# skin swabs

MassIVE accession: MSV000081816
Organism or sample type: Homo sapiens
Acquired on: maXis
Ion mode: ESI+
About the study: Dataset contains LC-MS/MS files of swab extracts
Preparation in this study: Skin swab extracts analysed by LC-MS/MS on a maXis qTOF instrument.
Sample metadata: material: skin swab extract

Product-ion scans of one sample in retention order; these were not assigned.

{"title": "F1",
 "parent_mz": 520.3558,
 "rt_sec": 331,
 "ions": {"95.083": 13, "111.044": 13, "133.035": 13, "135.085": 14, "176.121": 20, "220.176": 16, "393.328": 13, "411.325": 16, "439.320": 13, "440.323": 13, "457.333": 13, "461.509": 14, "478.184": 13, "479.267": 37, "480.272": 17, "481.289": 100, "482.293": 42, "518.350": 16}}

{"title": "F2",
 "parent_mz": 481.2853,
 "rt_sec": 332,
 "ions": {"89.061": 4, "90.060": 3, "128.139": 3, "151.095": 3, "156.953": 2, "166.089": 3, "185.127": 3, "191.129": 3, "215.183": 3, "226.103": 3, "229.160": 2, "285.217": 3, "286.129": 3, "306.277": 3, "369.384": 2, "394.206": 3, "479.288": 3, "481.290": 100}}

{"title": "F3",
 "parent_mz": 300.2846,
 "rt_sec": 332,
 "ions": {"104.068": 9, "109.101": 10, "123.112": 5, "133.097": 7, "187.152": 6, "197.126": 5, "211.006": 5, "240.228": 31, "246.289": 5, "253.195": 23, "255.220": 6, "257.113": 5, "261.221": 5, "276.149": 5, "281.189": 6, "283.202": 11, "289.148": 5, "300.286": 100}}

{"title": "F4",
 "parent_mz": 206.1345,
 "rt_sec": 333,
 "ions": {"170.121": 17, "179.113": 4, "187.052": 9, "188.127": 20, "190.173": 6, "206.137": 100}}

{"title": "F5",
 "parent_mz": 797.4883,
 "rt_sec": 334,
 "ions": {"295.215": 6, "321.180": 43, "337.167": 6, "339.191": 100, "340.196": 13, "353.186": 6, "380.274": 6, "469.275": 6, "477.184": 6, "480.264": 7, "481.287": 25, "482.283": 10, "522.333": 7, "625.125": 7, "781.455": 6, "793.508": 11, "794.467": 8, "797.495": 10}}

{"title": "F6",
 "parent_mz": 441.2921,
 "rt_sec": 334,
 "ions": {"99.040": 36, "131.104": 29, "149.131": 36, "161.112": 26, "176.029": 26, "178.137": 33, "187.147": 23, "191.130": 29, "311.161": 30, "319.227": 23, "355.178": 25, "401.162": 39, "419.166": 39, "423.323": 100, "424.355": 31, "425.309": 28, "425.381": 45, "441.295": 26}}

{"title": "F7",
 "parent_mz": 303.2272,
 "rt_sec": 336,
 "ions": {"109.098": 17, "110.101": 19, "123.116": 27, "133.103": 21, "145.099": 12, "161.131": 19, "173.128": 21, "193.119": 43, "199.147": 12, "201.162": 20, "241.202": 11, "255.207": 28, "257.225": 36, "258.235": 14, "301.215": 31, "301.279": 12, "301.671": 12, "303.227": 100}}

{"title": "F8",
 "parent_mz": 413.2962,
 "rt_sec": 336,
 "ions": {"80.956": 23, "135.097": 17, "172.105": 22, "175.142": 20, "199.145": 18, "215.174": 22, "224.127": 18, "231.132": 17, "247.177": 20, "261.209": 24, "281.261": 31, "343.711": 19, "356.186": 21, "358.283": 19, "377.293": 18, "395.268": 19, "411.219": 22, "413.297": 100}}

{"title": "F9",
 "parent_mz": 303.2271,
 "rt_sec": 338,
 "ions": {"109.098": 24, "133.094": 23, "137.131": 30, "167.110": 16, "171.126": 17, "183.110": 21, "193.124": 100, "211.134": 15, "212.229": 16, "215.177": 25, "239.176": 21, "245.138": 17, "256.212": 42, "257.227": 56, "258.224": 18, "274.168": 21, "285.221": 25, "301.220": 61}}

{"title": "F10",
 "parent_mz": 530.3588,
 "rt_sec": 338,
 "ions": {"131.068": 4, "144.104": 4, "161.060": 5, "170.963": 4, "175.096": 6, "201.123": 4, "231.126": 4, "279.187": 5, "280.258": 5, "283.173": 5, "327.207": 4, "359.207": 4, "373.258": 5, "511.273": 4, "516.341": 4, "524.293": 4, "528.315": 4, "530.366": 100}}

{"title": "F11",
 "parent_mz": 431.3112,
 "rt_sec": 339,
 "ions": {"91.073": 18, "109.101": 22, "147.074": 17, "161.132": 24, "167.104": 30, "177.123": 26, "195.134": 32, "215.126": 18, "217.122": 22, "217.198": 17, "238.217": 20, "280.196": 17, "293.066": 23, "303.292": 16, "395.300": 39, "413.364": 20, "429.328": 22, "431.314": 100}}

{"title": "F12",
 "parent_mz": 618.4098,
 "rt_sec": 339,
 "ions": {"174.069": 5, "175.095": 3, "228.133": 4, "239.115": 4, "283.219": 4, "286.188": 3, "305.150": 3, "313.193": 4, "325.707": 5, "352.201": 4, "380.765": 3, "432.107": 6, "473.295": 3, "512.329": 4, "545.192": 4, "581.339": 4, "616.469": 9, "618.414": 100}}

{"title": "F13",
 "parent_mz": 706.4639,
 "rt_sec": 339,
 "ions": {"81.066": 6, "133.085": 6, "144.078": 7, "147.106": 6, "161.104": 7, "204.116": 8, "220.149": 8, "222.136": 5, "256.101": 5, "265.162": 7, "319.194": 6, "341.211": 8, "367.208": 7, "371.249": 5, "645.939": 6, "704.429": 5, "704.924": 5, "706.471": 100}}

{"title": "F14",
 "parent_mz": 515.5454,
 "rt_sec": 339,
 "ions": {"123.085": 7, "135.115": 9, "167.113": 10, "173.132": 10, "209.153": 6, "235.176": 6, "240.230": 7, "243.211": 6, "258.277": 100, "259.280": 32, "313.201": 6, "395.266": 7, "453.303": 8, "468.314": 8, "495.302": 8, "512.344": 6, "513.350": 14, "513.392": 7}}

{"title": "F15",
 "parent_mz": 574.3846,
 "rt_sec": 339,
 "ions": {"87.044": 6, "104.081": 7, "117.087": 6, "131.107": 6, "165.097": 13, "199.092": 6, "217.910": 6, "221.143": 6, "228.129": 6, "251.109": 8, "258.277": 13, "287.693": 6, "392.116": 6, "412.249": 6, "555.409": 12, "572.364": 9, "572.449": 10, "574.391": 100}}

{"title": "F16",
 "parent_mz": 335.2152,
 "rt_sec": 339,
 "ions": {"131.082": 14, "136.117": 14, "160.084": 12, "187.149": 17, "191.132": 20, "233.129": 20, "239.123": 13, "240.166": 16, "250.118": 14, "253.189": 18, "271.209": 47, "272.208": 30, "273.216": 14, "289.212": 14, "299.187": 29, "302.208": 15, "333.203": 50, "335.216": 100}}

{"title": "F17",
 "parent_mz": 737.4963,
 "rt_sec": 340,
 "ions": {"131.069": 3, "133.083": 4, "165.098": 4, "177.115": 6, "228.144": 3, "247.094": 4, "258.283": 3, "315.189": 5, "331.195": 3, "342.186": 3, "525.343": 3, "618.424": 3, "655.394": 3, "693.422": 3, "696.530": 3, "702.350": 3, "735.484": 5, "737.501": 100}}

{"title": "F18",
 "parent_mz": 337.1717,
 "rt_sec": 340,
 "ions": {"163.108": 3, "165.123": 3, "200.106": 2, "213.129": 4, "219.031": 2, "258.191": 3, "273.217": 2, "274.222": 2, "300.133": 2, "301.227": 3, "302.239": 2, "303.235": 2, "307.269": 3, "314.107": 2, "321.202": 2, "335.174": 3, "335.212": 5, "337.175": 100}}

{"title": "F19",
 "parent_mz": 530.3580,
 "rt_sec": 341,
 "ions": {"87.083": 6, "89.059": 7, "117.088": 5, "133.083": 11, "147.103": 7, "178.119": 9, "221.137": 6, "228.118": 13, "231.080": 5, "241.194": 7, "251.140": 5, "254.147": 5, "264.177": 5, "289.186": 5, "413.198": 6, "451.313": 6, "528.416": 11, "530.364": 100}}

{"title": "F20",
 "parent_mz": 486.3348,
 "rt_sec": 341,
 "ions": {"89.059": 70, "103.077": 83, "133.085": 73, "156.083": 74, "164.025": 81, "177.051": 64, "204.180": 67, "265.173": 65, "357.172": 91, "427.273": 88, "436.325": 81, "451.330": 73, "456.161": 81, "456.834": 100, "467.194": 61, "471.323": 68, "471.352": 80, "471.741": 72}}

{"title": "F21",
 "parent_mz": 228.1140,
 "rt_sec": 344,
 "ions": {"155.107": 16, "186.982": 47, "189.039": 75, "200.968": 100, "205.096": 96, "221.035": 78}}

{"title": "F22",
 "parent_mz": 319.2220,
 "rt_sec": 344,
 "ions": {"163.143": 2, "191.141": 3, "192.145": 1, "199.144": 2, "203.141": 3, "215.142": 2, "231.213": 2, "255.205": 3, "272.205": 1, "273.221": 11, "274.220": 2, "275.196": 2, "301.216": 4, "302.217": 2, "303.227": 2, "304.238": 2, "317.209": 5, "319.224": 100}}

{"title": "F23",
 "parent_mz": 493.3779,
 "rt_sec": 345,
 "ions": {"99.006": 14, "175.033": 15, "177.114": 17, "189.038": 15, "203.137": 15, "255.239": 31, "280.079": 16, "306.133": 17, "313.247": 16, "375.175": 14, "393.317": 20, "449.344": 14, "450.378": 100, "453.149": 16, "455.306": 27, "476.302": 14, "491.287": 14, "493.380": 44}}

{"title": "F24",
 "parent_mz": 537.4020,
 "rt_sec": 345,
 "ions": {"81.031": 42, "87.035": 69, "94.061": 52, "167.143": 43, "175.113": 53, "177.138": 46, "191.141": 42, "196.138": 61, "197.134": 53, "255.234": 100, "446.776": 56, "475.249": 50, "481.241": 48, "494.412": 65, "495.308": 84, "495.356": 59, "495.422": 52, "498.357": 43}}

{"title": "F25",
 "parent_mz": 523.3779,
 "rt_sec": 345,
 "ions": {"87.076": 34, "98.985": 34, "115.070": 36, "133.077": 39, "157.126": 100, "227.194": 34, "241.232": 38, "243.210": 34, "252.084": 42, "283.120": 36, "284.219": 52, "294.998": 36, "309.191": 45, "336.257": 35, "382.298": 34, "395.236": 36, "396.252": 42, "424.473": 38}}

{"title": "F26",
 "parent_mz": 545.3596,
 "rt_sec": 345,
 "ions": {"121.038": 6, "147.074": 6, "176.148": 7, "214.249": 6, "221.144": 11, "223.884": 6, "228.119": 53, "245.108": 6, "313.147": 6, "422.087": 6, "457.210": 7, "472.354": 9, "484.201": 6, "500.353": 7, "508.131": 7, "508.298": 7, "528.137": 6, "545.365": 100}}

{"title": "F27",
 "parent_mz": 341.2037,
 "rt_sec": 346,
 "ions": {"93.077": 4, "99.077": 5, "187.114": 4, "203.139": 5, "219.102": 4, "227.180": 2, "231.211": 4, "258.232": 2, "275.127": 1, "296.259": 4, "299.198": 3, "301.122": 4, "301.216": 5, "307.267": 3, "325.208": 5, "339.193": 28, "341.208": 100}}

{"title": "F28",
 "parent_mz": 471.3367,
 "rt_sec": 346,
 "ions": {"133.099": 12, "135.120": 10, "154.095": 11, "155.076": 11, "205.186": 12, "208.134": 15, "247.170": 10, "297.191": 10, "309.255": 10, "357.200": 10, "391.297": 17, "391.344": 13, "409.307": 11, "449.774": 11, "453.336": 12, "455.329": 12, "469.342": 16, "471.339": 100}}

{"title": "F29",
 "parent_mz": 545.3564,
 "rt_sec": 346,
 "ions": {"101.054": 23, "158.101": 19, "163.121": 18, "177.113": 18, "187.026": 19, "228.123": 100, "267.158": 19, "268.285": 24, "283.206": 27, "319.226": 25, "329.195": 24, "350.162": 21, "472.361": 46, "500.352": 24, "526.337": 18, "542.307": 19, "542.356": 33, "543.368": 31}}

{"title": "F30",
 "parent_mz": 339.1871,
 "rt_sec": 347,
 "ions": {"193.055": 65, "209.137": 65, "215.140": 66, "217.189": 41, "228.127": 77, "268.024": 39, "275.225": 35, "303.191": 100, "309.141": 41, "315.981": 56, "316.137": 50, "320.192": 66, "320.220": 78, "321.178": 38, "327.685": 62, "336.895": 42, "337.169": 42, "337.247": 44}}

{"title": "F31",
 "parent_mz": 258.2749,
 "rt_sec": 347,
 "ions": {"105.067": 1, "123.113": 4, "235.153": 3, "240.262": 8, "256.302": 10, "258.278": 100}}

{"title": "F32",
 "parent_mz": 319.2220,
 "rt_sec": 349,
 "ions": {"95.082": 1, "109.100": 3, "146.101": 2, "151.111": 1, "163.144": 3, "165.126": 2, "171.114": 1, "193.121": 1, "195.097": 2, "215.142": 1, "217.156": 3, "255.208": 9, "273.220": 15, "274.221": 2, "301.217": 7, "303.232": 2, "317.206": 3, "319.225": 100}}

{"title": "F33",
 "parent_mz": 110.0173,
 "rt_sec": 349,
 "ions": {"90.946": 16, "98.510": 100, "110.020": 48}}

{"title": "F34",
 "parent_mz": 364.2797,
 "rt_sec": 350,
 "ions": {"158.109": 5, "174.133": 6, "189.119": 5, "204.109": 10, "217.098": 5, "255.217": 10, "265.189": 8, "272.141": 6, "273.223": 10, "305.091": 7, "317.239": 6, "319.227": 100, "320.226": 37, "321.244": 7, "346.198": 16, "349.228": 6, "362.223": 6, "364.282": 7}}

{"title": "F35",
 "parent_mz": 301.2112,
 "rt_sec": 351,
 "ions": {"95.084": 13, "109.097": 15, "133.099": 26, "135.113": 26, "164.148": 18, "173.129": 12, "185.132": 14, "189.126": 17, "195.095": 12, "200.149": 12, "201.167": 24, "233.127": 19, "240.230": 81, "254.191": 13, "255.220": 23, "277.102": 21, "285.204": 14, "301.213": 100}}

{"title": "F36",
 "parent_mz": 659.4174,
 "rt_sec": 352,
 "ions": {"87.040": 10, "177.121": 6, "221.139": 9, "234.184": 5, "269.075": 5, "318.675": 6, "319.234": 6, "321.237": 5, "323.197": 41, "324.209": 11, "341.208": 100, "342.213": 22, "627.355": 7, "640.457": 6, "656.953": 7, "657.419": 7, "657.479": 6, "659.416": 11}}

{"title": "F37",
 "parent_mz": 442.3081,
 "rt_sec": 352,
 "ions": {"136.917": 5, "159.095": 6, "163.108": 5, "203.143": 8, "217.192": 13, "223.168": 8, "235.200": 8, "246.225": 5, "357.167": 6, "385.175": 6, "395.314": 6, "407.100": 7, "420.197": 5, "422.365": 6, "423.285": 8, "439.205": 5, "440.356": 5, "442.309": 100}}

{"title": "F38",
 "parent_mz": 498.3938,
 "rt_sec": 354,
 "ions": {"101.094": 32, "133.085": 35, "177.112": 40, "187.146": 84, "201.160": 32, "235.161": 40, "236.162": 30, "307.236": 28, "371.139": 29, "371.254": 28, "381.314": 29, "395.290": 37, "409.302": 68, "419.283": 41, "437.308": 40, "455.318": 53, "481.372": 76, "498.400": 100}}

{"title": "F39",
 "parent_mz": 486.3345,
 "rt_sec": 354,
 "ions": {"133.087": 6, "146.124": 6, "177.085": 7, "177.108": 7, "187.120": 6, "188.147": 6, "191.142": 7, "201.219": 6, "215.857": 6, "217.103": 10, "225.091": 7, "240.130": 6, "327.201": 6, "371.231": 7, "428.336": 7, "469.292": 15, "484.320": 7, "486.339": 100}}

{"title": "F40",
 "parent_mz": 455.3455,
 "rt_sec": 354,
 "ions": {"135.113": 61, "161.131": 53, "187.149": 35, "195.171": 63, "201.163": 73, "202.169": 35, "203.175": 58, "217.195": 30, "221.186": 62, "247.172": 54, "261.179": 53, "282.118": 32, "397.311": 36, "409.344": 64, "410.344": 80, "437.342": 100, "438.344": 54, "455.348": 57}}

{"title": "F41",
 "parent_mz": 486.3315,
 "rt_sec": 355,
 "ions": {"89.063": 38, "127.078": 38, "147.102": 35, "161.128": 36, "202.134": 39, "235.130": 44, "243.155": 44, "266.163": 40, "281.162": 35, "329.238": 35, "357.199": 49, "360.303": 37, "365.122": 63, "397.303": 35, "428.333": 100, "467.314": 34, "471.362": 42, "484.789": 44}}

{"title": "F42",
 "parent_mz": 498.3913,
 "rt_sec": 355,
 "ions": {"117.093": 31, "133.085": 54, "155.097": 26, "178.164": 29, "228.125": 40, "272.152": 28, "307.169": 26, "359.227": 25, "369.286": 33, "409.311": 32, "433.163": 29, "449.288": 34, "477.293": 30, "481.371": 26, "482.379": 26, "495.314": 36, "496.301": 32, "498.394": 100}}

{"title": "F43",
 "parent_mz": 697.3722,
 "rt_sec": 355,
 "ions": {"89.057": 13, "90.057": 10, "133.088": 11, "193.042": 18, "208.151": 10, "222.138": 9, "228.121": 14, "264.161": 9, "276.046": 9, "341.043": 10, "386.201": 9, "399.227": 13, "475.313": 13, "515.777": 10, "518.263": 10, "678.342": 9, "694.447": 9, "697.378": 100}}

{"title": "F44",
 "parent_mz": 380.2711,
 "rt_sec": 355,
 "ions": {"151.102": 15, "187.148": 12, "255.206": 14, "272.216": 11, "301.229": 25, "302.218": 18, "303.196": 20, "308.705": 17, "318.218": 24, "319.162": 18, "320.208": 15, "320.227": 12, "339.196": 16, "340.178": 14, "341.208": 100, "342.206": 22, "355.222": 12, "364.224": 12}}

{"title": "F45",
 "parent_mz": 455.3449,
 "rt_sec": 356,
 "ions": {"110.101": 27, "127.090": 23, "139.109": 20, "140.065": 22, "149.129": 21, "189.165": 100, "190.175": 25, "191.141": 20, "203.173": 39, "213.125": 32, "233.139": 20, "247.165": 21, "249.169": 28, "315.268": 19, "430.175": 21, "437.344": 49, "438.330": 20, "455.351": 58}}

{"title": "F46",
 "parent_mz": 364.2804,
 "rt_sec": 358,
 "ions": {"161.126": 12, "165.132": 8, "191.140": 20, "231.206": 10, "273.216": 10, "273.246": 13, "295.182": 14, "303.198": 9, "313.091": 9, "319.228": 100, "320.227": 41, "321.236": 11, "327.136": 11, "346.135": 9, "346.181": 9, "346.290": 11, "349.244": 9, "364.285": 25}}

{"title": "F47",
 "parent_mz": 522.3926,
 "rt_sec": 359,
 "ions": {"212.233": 3, "240.230": 100, "241.233": 17, "478.373": 15, "479.381": 4, "494.403": 4, "522.398": 78}}

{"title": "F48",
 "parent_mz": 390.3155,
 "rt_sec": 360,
 "ions": {"212.237": 6, "240.229": 100, "241.233": 17, "362.322": 5, "390.320": 54}}

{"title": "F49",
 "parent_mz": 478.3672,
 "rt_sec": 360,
 "ions": {"212.235": 4, "240.230": 100, "241.233": 16, "242.238": 2, "434.347": 10, "450.377": 5, "451.383": 3, "478.372": 57}}

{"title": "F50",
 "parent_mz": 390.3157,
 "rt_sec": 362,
 "ions": {"212.235": 2, "213.237": 2, "240.230": 100, "241.234": 15, "362.322": 7, "390.320": 58}}

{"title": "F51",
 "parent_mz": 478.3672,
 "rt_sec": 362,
 "ions": {"133.083": 2, "212.232": 4, "240.229": 100, "241.233": 22, "434.344": 7, "435.342": 3, "450.371": 3, "478.372": 77}}

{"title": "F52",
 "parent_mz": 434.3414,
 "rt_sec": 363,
 "ions": {"119.080": 4, "177.108": 3, "197.115": 4, "209.095": 4, "240.230": 100, "241.139": 5, "241.231": 10, "242.271": 3, "332.227": 3, "390.314": 8, "392.342": 4, "394.194": 3, "401.271": 6, "406.350": 8, "411.167": 5, "425.182": 4, "431.357": 3, "434.345": 75}}

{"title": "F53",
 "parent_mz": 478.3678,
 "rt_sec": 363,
 "ions": {"115.106": 11, "133.084": 14, "169.026": 13, "208.088": 11, "212.228": 12, "219.164": 10, "226.229": 10, "240.199": 13, "240.229": 100, "241.232": 40, "242.234": 11, "256.120": 13, "326.652": 14, "369.740": 10, "434.200": 10, "434.353": 22, "447.227": 13, "478.373": 92}}

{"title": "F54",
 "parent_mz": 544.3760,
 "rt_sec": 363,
 "ions": {"89.059": 9, "135.096": 4, "160.099": 4, "166.083": 5, "225.111": 5, "227.125": 4, "228.119": 9, "257.023": 5, "261.120": 5, "272.222": 5, "272.256": 29, "273.242": 4, "337.185": 4, "356.219": 6, "537.309": 5, "541.806": 4, "541.841": 8, "544.377": 100}}

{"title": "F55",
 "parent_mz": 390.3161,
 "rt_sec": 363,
 "ions": {"110.107": 13, "150.021": 8, "157.102": 11, "212.234": 12, "231.133": 10, "240.228": 100, "240.282": 8, "241.233": 21, "311.234": 9, "319.229": 11, "327.140": 7, "331.259": 8, "350.162": 8, "355.258": 8, "356.261": 11, "357.215": 12, "380.753": 13, "390.319": 54}}

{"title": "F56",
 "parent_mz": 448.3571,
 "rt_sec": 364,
 "ions": {"212.234": 2, "254.245": 100, "255.249": 15, "404.334": 2, "448.363": 22}}

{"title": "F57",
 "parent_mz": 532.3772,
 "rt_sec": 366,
 "ions": {"133.084": 8, "165.087": 9, "233.194": 11, "277.214": 14, "278.218": 10, "403.236": 9, "411.323": 9, "454.342": 7, "471.342": 15, "493.326": 66, "494.327": 19, "499.336": 11, "509.341": 7, "515.362": 35, "516.359": 16, "517.351": 15, "520.328": 7, "532.380": 100}}

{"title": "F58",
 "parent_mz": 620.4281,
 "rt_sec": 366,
 "ions": {"129.056": 17, "133.085": 35, "161.115": 18, "189.135": 18, "204.129": 17, "209.117": 14, "209.147": 17, "273.226": 14, "277.214": 24, "327.223": 16, "420.241": 16, "473.362": 16, "474.370": 14, "477.978": 20, "585.300": 15, "603.405": 20, "618.920": 20, "620.433": 100}}

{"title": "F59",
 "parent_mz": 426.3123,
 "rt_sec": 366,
 "ions": {"89.057": 17, "121.066": 15, "133.086": 17, "135.044": 17, "187.147": 21, "276.133": 17, "303.236": 15, "315.177": 90, "321.246": 18, "333.202": 15, "355.217": 15, "363.214": 17, "393.181": 14, "398.235": 14, "405.263": 27, "407.334": 15, "424.349": 19, "426.314": 100}}

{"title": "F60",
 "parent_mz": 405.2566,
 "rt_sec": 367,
 "ions": {"165.082": 5, "177.108": 7, "187.147": 11, "254.251": 27, "270.244": 9, "286.180": 7, "301.215": 6, "339.224": 5, "344.239": 5, "357.172": 6, "363.043": 7, "363.188": 9, "365.200": 5, "375.883": 8, "378.119": 6, "400.101": 7, "403.364": 6, "405.257": 100}}
